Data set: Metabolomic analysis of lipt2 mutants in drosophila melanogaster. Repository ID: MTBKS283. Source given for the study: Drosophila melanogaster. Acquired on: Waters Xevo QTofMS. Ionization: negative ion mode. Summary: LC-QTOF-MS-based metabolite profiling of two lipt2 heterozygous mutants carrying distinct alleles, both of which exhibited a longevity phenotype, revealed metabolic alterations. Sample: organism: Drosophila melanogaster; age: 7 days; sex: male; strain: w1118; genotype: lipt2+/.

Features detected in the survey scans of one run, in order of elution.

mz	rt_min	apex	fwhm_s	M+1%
60.020	5.88	6.0e0	7	-
188.977	5.89	1.1e1	4	-
111.011	5.92	7.1e0	7	-
154.999	5.92	2.9e0	5	-
203.996	5.95	3.0e0	5	-
118.920	5.96	4.6e0	4	-
169.047	5.99	8.1e0	5	-
70.945	5.99	3.0e0	8	-
128.959	6.00	1.2e1	7	-
125.040	6.02	6.1e0	11	-
218.008	6.03	1.3e1	5	-
111.005	6.04	8.1e0	7	-
102.948	6.04	3.0e0	6	-
87.009	6.04	2.0e0	6	-
240.974	6.06	1.0e1	6	-
155.068	6.06	7.1e0	8	-
103.043	6.06	3.0e0	5	-
191.081	6.09	5.8e0	3	-
87.049	6.09	4.1e0	4	-
303.967	6.11	5.1e0	6	-
91.004	6.11	4.1e0	11	-
232.991	6.12	9.1e0	15	-
199.943	6.16	2.0e0	6	-
60.018	6.17	9.1e0	6	-
242.960	6.17	9.1e0	5	-
72.944	6.19	4.1e0	15	-
168.841	6.19	4.1e0	5	-
118.919	6.20	8.1e0	4	-
142.020	6.21	1.1e1	14	-
111.009	6.21	8.8e0	6	-
70.945	6.21	3.0e0	8	-
157.989	6.23	7.2e0	6	-
169.054	6.23	4.1e0	8	-
118.916	6.25	5.1e0	5	-
61.016	6.25	3.0e0	5	-
247.036	6.26	9.1e0	4	-
72.944	6.26	4.1e0	15	-
188.969	6.27	1.2e1	8	-
103.037	6.27	3.0e0	7	-
242.972	6.28	1.1e1	10	-
144.971	6.31	4.1e0	4	-
178.946	6.33	4.1e0	7	-
191.090	6.34	6.1e0	8	-
158.991	6.35	1.1e1	11	-
128.958	6.35	1.0e1	5	-
218.013	6.38	8.1e0	6	-
188.972	6.39	1.3e1	4	-
171.063	6.39	2.0e0	5	-
128.955	6.40	8.1e0	5	-
129.094	6.40	4.1e0	6	-
143.067	6.44	9.1e0	5	-
91.007	6.45	5.2e0	5	-
105.023	6.45	3.0e0	6	-
118.929	6.48	4.1e0	4	-
60.019	6.51	9.1e0	7	-
89.023	6.51	9.1e0	8	-
158.985	6.51	6.1e0	3	-
382.098	6.52	8.1e0	4	-
116.973	6.52	4.1e0	5	-
143.071	6.53	1.2e1	3	-
169.095	6.53	2.0e0	6	-
191.024	6.54	8.1e0	7	-
201.024	6.54	6.1e0	6	-
174.950	6.55	4.1e0	6	-
118.971	6.55	2.0e0	11	-
168.839	6.58	3.0e0	6	-
201.024	6.60	6.1e0	6	-
244.963	6.61	6.1e0	7	-
102.958	6.64	4.1e0	7	-
270.980	6.64	2.0e0	6	-
114.052	6.65	3.0e0	8	-
125.043	6.66	4.1e0	8	-
143.036	6.67	1.2e1	6	-
299.011	6.70	8.1e0	6	-
229.024	6.72	3.0e0	6	-
128.965	6.75	8.1e0	10	-
242.958	6.75	8.1e0	5	-
121.034	6.76	3.0e0	3	-
143.028	6.77	1.0e1	6	-
203.997	6.79	2.0e0	8	-
299.009	6.80	8.1e0	5	-
173.086	6.81	8.1e0	7	-
116.974	6.81	3.0e0	6	-
128.958	6.82	9.9e0	8	-
99.046	6.82	4.1e0	4	-
105.016	6.83	5.7e0	6	-
73.027	6.86	2.0e0	4	-
60.017	6.87	1.3e1	5	-
158.989	6.89	8.1e0	4	-
242.965	6.90	7.0e0	6	-
102.953	6.90	5.1e0	8	-
188.975	6.93	1.3e1	6	-
128.962	6.93	9.1e0	7	-
184.967	6.93	4.1e0	5	-
173.082	6.94	1.4e1	7	-
120.031	6.95	2.0e0	8	-
99.047	6.96	7.1e0	4	-
201.021	6.96	5.1e0	4	-
101.059	6.96	3.0e0	7	-
154.083	6.97	1.5e1	16	-
426.026	6.97	1.2e1	8	-
143.030	6.99	1.2e1	4	-
116.973	7.00	3.6e0	5	-
188.971	7.01	1.1e1	6	-
96.966	7.02	4.1e0	7	-
61.019	7.02	3.0e0	5	-
78.956	7.03	3.0e0	2	-
142.431	7.04	3.0e0	4	-
89.022	7.07	6.1e0	4	-
191.014	7.07	5.1e0	11	-
299.000	7.08	5.1e0	5	-
219.005	7.08	5.1e0	6	-
118.917	7.09	7.1e0	6	-
218.002	7.11	6.5e0	4	-
105.016	7.13	4.1e0	8	-
157.996	7.15	5.1e0	9	-
299.007	7.15	4.1e0	4	-
154.086	7.16	1.4e1	6	-
201.028	7.16	8.1e0	8	-
101.021	7.17	2.0e0	5	-
158.994	7.22	8.6e0	8	-
242.964	7.23	9.1e0	10	-
121.028	7.23	9.1e0	11	-
87.045	7.23	5.1e0	12	-
121.031	7.25	1.4e1	6	-
89.024	7.25	9.1e0	7	-
61.017	7.25	3.0e0	4	-
118.922	7.27	7.1e0	8	-
91.008	7.30	4.1e0	8	-
73.030	7.30	2.0e0	10	-
156.074	7.34	4.1e0	3	-
220.991	7.35	7.1e0	4	-
131.068	7.35	3.0e0	8	-
188.971	7.37	9.1e0	6	-
60.020	7.39	7.1e0	6	-
128.003	7.39	7.1e0	8	-
102.954	7.41	4.1e0	6	-
169.049	7.41	3.0e0	6	-
220.998	7.42	4.1e0	8	-
242.967	7.43	1.2e1	5	-
116.974	7.44	3.3e0	4	-
96.970	7.46	6.5e0	9	-
128.962	7.48	9.1e0	8	-
99.042	7.48	4.1e0	4	-
175.100	7.51	1.2e1	8	-
142.021	7.52	1.3e1	5	-
240.973	7.59	1.3e1	15	-
103.037	7.59	3.0e0	9	-
60.020	7.60	1.0e1	9	-
120.039	7.60	5.1e0	8	-
129.094	7.60	5.1e0	5	-
100.041	7.60	3.0e0	4	-
60.017	7.62	7.0e0	8	-
169.055	7.62	4.1e0	7	-
157.996	7.66	7.1e0	6	-
128.003	7.67	8.1e0	2	-
116.974	7.70	4.1e0	8	-
89.026	7.71	9.0e0	5	-
72.945	7.71	4.1e0	4	-
129.094	7.73	3.0e0	9	-
547.954	7.74	5.1e0	6	-
102.959	7.74	5.1e0	9	-
202.028	7.74	4.1e0	4	-
144.977	7.76	2.0e0	6	-
482.953	7.78	4.1e0	9	-
87.043	7.79	6.1e0	6	-
60.019	7.80	8.7e0	6	-
90.998	7.81	5.1e0	10	-
178.947	7.83	3.0e0	3	-
157.997	7.84	5.9e0	3	-
240.968	7.85	1.0e1	14	-
158.992	7.85	8.4e0	3	-
128.958	7.86	1.0e1	8	-
169.052	7.87	3.0e0	6	-
101.022	7.90	4.1e0	7	-
99.047	7.91	3.0e0	7	-
143.027	7.93	8.1e0	6	-
191.016	7.94	4.1e0	4	-
111.080	7.95	1.3e1	9	-
116.968	7.95	5.1e0	8	-
220.994	7.97	5.1e0	7	-
156.066	8.01	7.1e0	5	-
128.959	8.04	9.9e0	4	-
187.007	8.04	2.0e0	5	-
118.921	8.05	6.5e0	9	-
158.987	8.07	1.0e1	8	-
482.963	8.11	1.1e1	4	-
87.048	8.11	6.1e0	6	-
201.025	8.12	7.1e0	6	-
70.949	8.12	3.0e0	6	-
299.005	8.14	9.1e0	6	-
154.085	8.16	7.1e0	11	-
61.022	8.18	3.0e0	8	-
128.959	8.19	1.0e1	4	-
218.008	8.19	8.1e0	6	-
223.022	8.19	7.1e0	6	-
72.946	8.19	3.0e0	6	-
89.025	8.20	1.1e1	7	-
202.099	8.21	2.0e0	5	-
188.974	8.22	1.0e1	13	-
142.227	8.22	3.0e0	6	-
218.004	8.25	1.4e1	6	-
158.988	8.25	9.1e0	6	-
96.964	8.25	6.1e0	12	-
244.157	8.26	7.1e0	8	-
87.043	8.27	5.0e0	4	-
504.948	8.28	5.1e0	6	-
60.016	8.29	9.1e0	10	-
60.021	8.30	7.1e0	4	-
155.070	8.32	1.4e1	6	-
103.042	8.32	4.1e0	8	-
223.020	8.33	6.1e0	5	-
129.060	8.33	5.7e0	3	-
174.958	8.33	4.1e0	5	-
102.960	8.35	4.1e0	4	-
284.994	8.37	8.1e0	8	-
87.047	8.39	6.1e0	4	-
155.073	8.41	1.4e1	15	-
105.021	8.41	7.0e0	6	-
483.962	8.42	9.1e0	6	-
580.919	8.42	8.1e0	5	-
158.992	8.42	7.1e0	7	-
188.976	8.47	7.1e0	6	-
87.039	8.47	3.0e0	8	-
111.083	8.49	5.1e0	17	-
242.961	8.50	4.1e0	4	-
656.890	8.50	2.0e0	6	-
506.970	8.54	1.3e1	6	-
505.986	8.55	1.0e1	7	-
89.024	8.58	1.0e1	8	-
284.995	8.60	5.1e0	6	-
158.093	8.60	3.7e0	7	-
201.024	8.62	9.1e0	10	-
70.948	8.62	3.0e0	4	-
158.990	8.63	1.0e1	6	-
240.974	8.63	8.1e0	5	-
143.067	8.65	3.0e0	6	-
218.009	8.67	1.0e1	10	-
154.089	8.68	5.1e0	4	-
130.944	8.70	4.1e0	3	-
100.931	8.70	2.0e0	4	-
299.011	8.71	9.1e0	4	-
142.026	8.72	1.5e1	10	-
60.019	8.77	7.1e0	15	-
91.008	8.77	3.0e0	6	-
89.024	8.79	6.1e0	8	-
116.974	8.79	4.1e0	7	-
103.044	8.82	3.0e0	4	-
219.012	8.82	3.0e0	6	-
482.971	8.85	9.1e0	4	-
627.915	8.86	7.1e0	7	-
62.146	8.88	3.0e0	4	-
171.069	8.89	6.1e0	8	-
641.917	8.89	4.1e0	5	-
78.961	8.90	1.1e1	8	-
165.024	8.90	5.1e0	10	-
129.021	8.90	5.1e0	6	-
171.062	8.90	4.1e0	6	-
114.057	8.90	2.0e0	3	-
532.931	8.91	7.1e0	5	-
87.045	8.91	5.1e0	10	-
778.448	8.92	1.3e1	4	-
532.943	8.93	7.9e0	6	-
604.965	8.95	1.0e1	8	-
100.932	8.95	4.1e0	8	-
72.946	8.96	8.2e0	11	-
511.943	8.96	6.7e0	5	-
535.948	8.97	8.0e0	6	-
240.976	8.97	5.1e0	4	-
789.445	8.98	4.1e0	5	-
589.941	8.99	1.0e1	7	-
545.955	8.99	9.1e0	6	-
800.457	9.02	4.1e0	6	-
120.038	9.02	3.0e0	6	-
89.025	9.05	5.6e0	15	-
195.808	9.06	9.1e0	6	-
576.925	9.06	8.0e0	4	-
91.005	9.06	6.1e0	16	-
256.118	9.06	5.1e0	5	-
105.025	9.09	5.1e0	5	-
60.019	9.18	7.7e0	9	-
88.046	9.19	2.0e0	6	-
128.003	9.24	6.1e0	5	-
172.101	9.24	4.1e0	7	-
157.130	9.25	4.9e0	6	-
179.063	9.27	6.0e0	12	-
284.984	9.28	3.0e0	5	-
89.021	9.30	8.0e0	6	-
527.974	9.31	6.1e0	4	-
87.045	9.31	3.8e0	6	-
155.075	9.32	7.1e0	9	-
182.986	9.32	3.0e0	6	-
157.997	9.33	4.1e0	5	-
91.004	9.34	4.1e0	5	-
89.028	9.35	7.1e0	6	-
105.019	9.35	5.1e0	8	-
182.979	9.38	6.1e0	4	-
223.026	9.38	6.1e0	6	-
188.975	9.40	1.2e1	11	-
102.959	9.40	6.1e0	6	-
156.099	9.40	5.1e0	8	-
157.083	9.40	5.1e0	5	-
128.965	9.41	8.6e0	5	-
89.022	9.44	1.1e1	4	-
155.069	9.45	1.1e1	6	-
244.968	9.45	5.1e0	4	-
114.063	9.45	2.0e0	6	-
506.985	9.46	6.1e0	6	-
219.004	9.46	4.5e0	5	-
125.045	9.48	4.1e0	11	-
198.108	9.48	4.1e0	7	-
174.965	9.48	4.1e0	4	-
96.966	9.51	7.1e0	6	-
89.030	9.52	7.3e0	4	-
284.993	9.53	4.1e0	3	-
220.999	9.58	6.1e0	8	-
733.777	9.58	4.1e0	4	-
204.122	9.58	2.0e0	4	-
505.988	9.60	1.2e1	5	-
102.954	9.60	5.1e0	6	-
155.067	9.62	6.1e0	6	-
87.045	9.62	5.1e0	13	-
129.014	9.63	3.0e0	9	-
99.035	9.63	3.0e0	7	-
118.921	9.65	3.0e0	6	-
89.024	9.66	1.1e1	8	-
218.004	9.66	9.1e0	8	-
157.090	9.66	9.1e0	8	-
125.040	9.67	6.0e0	6	-
187.016	9.68	3.0e0	6	-
124.008	9.68	2.0e0	6	-
60.015	9.69	7.1e0	6	-
188.971	9.70	1.3e1	15	-
505.979	9.72	1.2e1	11	-
70.948	9.72	3.0e0	4	-
91.004	9.73	5.1e0	27	-
182.988	9.74	7.7e0	6	-
73.029	9.76	2.0e0	6	-
91.004	9.79	5.1e0	27	-
111.082	9.80	4.1e0	5	-
144.191	9.80	2.0e0	6	-
128.955	9.82	1.0e1	6	-
116.973	9.82	6.1e0	6	-
103.042	9.82	4.1e0	6	-
59.628	9.82	2.0e0	6	-
157.995	9.83	5.1e0	13	-
618.913	9.83	3.0e0	4	-
128.960	9.84	1.3e1	13	-
170.094	9.86	3.0e0	6	-
158.994	9.88	8.1e0	14	-
299.003	9.88	7.1e0	5	-
219.011	9.88	5.1e0	4	-
284.981	9.90	6.8e0	5	-
343.140	9.91	5.1e0	4	-
274.169	9.94	3.0e0	5	-
60.017	9.95	1.0e1	7	-
242.971	9.95	4.1e0	7	-
104.949	9.96	2.0e0	10	-
128.007	9.98	4.1e0	4	-
157.090	10.00	7.1e0	11	-
111.030	10.01	2.0e0	5	-
218.006	10.02	1.1e1	6	-
155.071	10.03	7.1e0	7	-
105.022	10.03	5.1e0	6	-
174.955	10.03	4.1e0	7	-
130.936	10.03	2.0e0	8	-
299.011	10.04	7.1e0	10	-
201.028	10.08	9.1e0	9	-
157.996	10.08	5.1e0	9	-
60.021	10.09	8.7e0	7	-
173.075	10.10	2.0e0	5	-
244.156	10.12	4.1e0	4	-
806.147	10.14	5.1e0	3	-
102.957	10.14	5.1e0	9	-
120.041	10.15	6.1e0	6	-
99.008	10.15	3.0e0	3	-
78.958	10.15	2.0e0	4	-
143.025	10.16	9.1e0	3	-
505.979	10.16	7.1e0	8	-
59.852	10.18	3.0e0	6	-
194.988	10.19	2.0e0	7	-
157.089	10.21	8.1e0	10	-
116.972	10.23	4.8e0	14	-
157.990	10.25	6.1e0	6	-
115.077	10.26	9.1e0	15	-
182.980	10.28	4.1e0	8	-
135.053	10.30	2.0e0	6	-
89.022	10.31	9.7e0	15	-
91.004	10.31	7.1e0	4	-
103.041	10.32	3.0e0	10	-
285.003	10.33	3.0e0	8	-
883.951	10.35	1.1e1	4	-
60.074	10.35	2.0e0	7	-
188.976	10.38	1.3e1	12	-
201.026	10.39	7.1e0	11	-
187.008	10.39	4.1e0	8	-
228.161	10.39	3.0e0	9	-
72.945	10.40	3.0e0	4	-
111.084	10.42	3.0e0	4	-
172.092	10.42	2.0e0	4	-
